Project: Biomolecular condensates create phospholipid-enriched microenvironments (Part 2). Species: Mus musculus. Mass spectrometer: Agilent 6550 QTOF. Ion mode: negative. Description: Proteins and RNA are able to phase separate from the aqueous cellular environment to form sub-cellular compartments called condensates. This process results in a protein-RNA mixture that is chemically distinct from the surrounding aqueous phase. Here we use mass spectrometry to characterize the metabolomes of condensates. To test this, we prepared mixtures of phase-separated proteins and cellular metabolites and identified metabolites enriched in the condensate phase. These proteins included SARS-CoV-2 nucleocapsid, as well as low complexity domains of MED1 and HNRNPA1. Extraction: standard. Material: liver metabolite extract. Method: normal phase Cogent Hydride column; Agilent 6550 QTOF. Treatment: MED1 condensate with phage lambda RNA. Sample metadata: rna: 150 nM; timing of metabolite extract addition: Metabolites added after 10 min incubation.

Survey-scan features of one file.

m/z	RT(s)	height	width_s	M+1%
154.948	202	2.9e4	28	-
582.109	202	2.3e4	32	-
373.009	204	1.9e4	7	-
312.901	207	2.1e4	11	-
158.106	208	2.9e4	37	-
311.902	208	2.8e4	21	-
80.965	208	2.4e4	8	-
193.036	209	3.0e4	19	-
294.890	210	3.2e4	27	-
293.892	211	3.8e4	35	-
337.078	212	3.8e4	12	-
146.042	212	2.4e4	22	-
460.114	214	3.1e4	17	-
332.175	216	2.8e4	28	-
343.082	216	4.1e4	13	-
255.233	216	3.5e4	37	-
333.036	218	3.7e4	52	-
151.014	219	4.0e4	8	-
283.264	220	3.0e4	31	-
619.288	221	2.6e4	10	-
347.004	225	2.7e4	140	-
190.036	226	4.4e4	202	-
533.102	228	2.8e4	6	-
105.019	229	3.2e4	9	-
221.012	234	4.3e4	10	-
324.130	234	2.8e4	5	-
103.004	241	2.9e4	18	-
87.009	242	3.7e4	34	-
317.002	243	4.5e4	73	-
401.076	243	4.5e4	19	-
118.981	243	4.2e4	17	-
193.036	243	3.2e4	8	-
239.078	244	4.2e4	37	-
262.972	244	3.1e4	22	-
36.965	244	2.5e4	17	-
85.029	245	3.0e4	17	-
131.035	245	2.7e4	15	-
221.012	246	4.7e4	57	-
330.041	246	3.5e4	40	-
331.035	246	3.0e4	24	-
239.023	247	3.7e4	60	-
463.187	250	3.7e4	61	-
346.001	254	2.4e4	18	-
118.991	258	4.3e4	98	-
347.004	258	2.6e4	40	-
405.021	266	3.0e4	40	-
197.056	268	2.8e4	12	-
383.101	269	4.0e4	24	-
294.984	270	2.9e4	39	-
282.085	274	3.9e4	24	-
252.997	276	2.3e4	7	-
211.021	277	3.0e4	8	-
192.991	277	2.7e4	30	-
134.895	277	2.5e4	14	-
244.988	277	2.5e4	14	-
114.934	286	3.4e4	43	-
154.949	286	3.3e4	96	-
341.004	287	3.1e4	63	-
220.989	290	3.3e4	93	-
244.988	290	2.5e4	18	-
293.892	291	2.9e4	18	-
255.233	292	3.9e4	64	-
252.997	292	2.5e4	15	-
283.264	294	2.9e4	33	-
622.133	294	2.5e4	23	-
187.073	298	4.4e4	164	-
39.004	298	3.2e4	83	-
195.906	299	3.1e4	34	-
88.004	301	2.5e4	17	-
616.105	306	3.6e4	21	-
168.015	314	3.8e4	14	-
860.195	314	3.6e4	9	-
143.082	322	3.0e4	55	-
123.545	323	3.4e4	46	-
333.038	325	4.1e4	118	-
138.986	330	3.4e4	45	-
580.152	334	3.0e4	11	-
194.993	340	2.8e4	24	-
168.991	345	2.7e4	9	-
168.988	367	3.1e4	16	-
191.019	392	2.9e4	25	-
874.095	399	4.6e4	7	-
499.051	399	4.5e4	8	-
749.080	399	3.8e4	6	-
918.155	399	2.5e4	5	-
309.040	405	2.6e4	10	-
191.020	417	2.9e4	31	-
195.052	423	3.6e4	12	-
138.972	438	2.7e4	6	-
224.024	439	4.1e4	8	-
60.017	458	2.7e4	8	-
389.050	464	2.6e4	14	-
324.094	465	4.0e4	9	-
565.128	484	3.7e4	5	-
684.051	492	2.5e4	6	-
282.021	495	2.9e4	18	-
389.015	497	3.1e4	53	-
173.009	498	3.0e4	4	-
352.052	500	4.0e4	35	-
393.012	500	3.5e4	64	-
145.540	503	3.1e4	37	-
650.057	503	2.8e4	7	-
118.993	503	2.4e4	98	-
282.065	509	2.8e4	9	-
370.062	510	2.9e4	22	-
130.052	510	2.7e4	5	-
190.036	512	4.0e4	7	-
127.077	513	2.7e4	4	-
148.044	515	3.5e4	4	-
622.132	515	2.4e4	13	-
130.993	515	2.2e4	11	-
268.050	516	3.8e4	6	-
71.014	516	2.5e4	4	-
784.149	516	2.1e4	5	-
89.024	517	3.3e4	6	-
235.992	517	3.3e4	6	-
1034.992	518	3.4e4	72	-
417.073	520	4.2e4	138	-
162.983	520	3.4e4	136	-
560.078	520	2.2e4	8	-
288.951	522	4.6e4	13	-
251.004	522	3.9e4	6	-
332.031	522	2.4e4	8	-
640.139	524	4.4e4	6	-
168.991	524	2.5e4	86	-
607.133	524	2.4e4	16	-
195.906	525	3.2e4	65	-
138.985	527	3.0e4	94	-
161.045	527	2.5e4	4	-
194.990	527	2.2e4	69	-
99.009	528	4.0e4	11	-
188.982	529	3.8e4	136	-
289.961	529	2.6e4	7	-
250.002	529	2.5e4	8	-
170.992	529	2.3e4	19	-
146.046	530	4.1e4	14	-
144.994	531	4.4e4	139	-
68.996	533	3.9e4	140	-
864.575	534	3.7e4	7	-
289.275	534	3.4e4	8	-
370.062	536	2.6e4	25	-
235.088	536	2.1e4	9	-
342.004	536	2.0e4	8	-
840.575	537	3.4e4	9	-
94.995	537	3.1e4	99	-
336.899	537	2.3e4	9	-
145.540	537	2.1e4	18	-
276.047	538	3.7e4	14	-
382.101	538	3.1e4	4	-
173.005	539	2.9e4	5	-
129.019	540	3.7e4	6	-
249.978	541	2.1e4	42	-
842.590	542	1.9e4	5	-
39.004	542	1.7e4	41	-
844.606	543	1.6e4	4	-
174.089	545	3.9e4	16	-
378.097	545	3.4e4	7	-
323.033	545	2.1e4	11	-
596.021	545	1.7e4	19	-
523.820	546	3.6e4	11	65
509.311	547	2.1e4	5	-
244.058	547	1.8e4	12	-
300.023	548	1.7e4	15	-
401.997	548	1.7e4	11	-
128.035	549	4.1e4	8	-
287.984	549	3.9e4	7	32
170.046	549	3.1e4	7	-
144.067	549	3.1e4	7	-
242.987	550	2.9e4	108	-
439.014	550	1.7e4	22	-
326.992	550	1.6e4	39	-
244.988	551	2.3e4	79	-
192.991	551	1.4e4	40	-
159.067	551	1.3e4	9	-
92.996	551	1.1e4	31	-
613.140	552	2.5e4	10	-
605.148	552	1.3e4	8	-
218.989	552	1.2e4	30	-
60.017	553	4.4e4	139	-
220.989	553	2.1e4	56	-
302.995	553	1.4e4	26	-
131.945	553	1.4e4	33	-
270.066	554	2.2e4	7	-
161.045	554	1.7e4	6	-
323.023	554	1.3e4	9	-
178.072	554	1.2e4	7	-
156.030	554	1.2e4	6	-
417.008	554	1.1e4	24	-
44.997	554	1.1e4	22	-
769.993	554	9.6e3	6	-
473.020	554	9.5e3	9	-
280.993	554	8.4e3	15	-
88.040	555	3.3e4	11	-
130.993	555	2.1e4	45	-
428.042	555	2.1e4	6	-
173.047	555	9.9e3	4	-
236.003	555	9.3e3	6	-
196.985	555	8.4e3	5	-
408.049	556	1.4e4	5	-
348.904	556	1.3e4	9	-
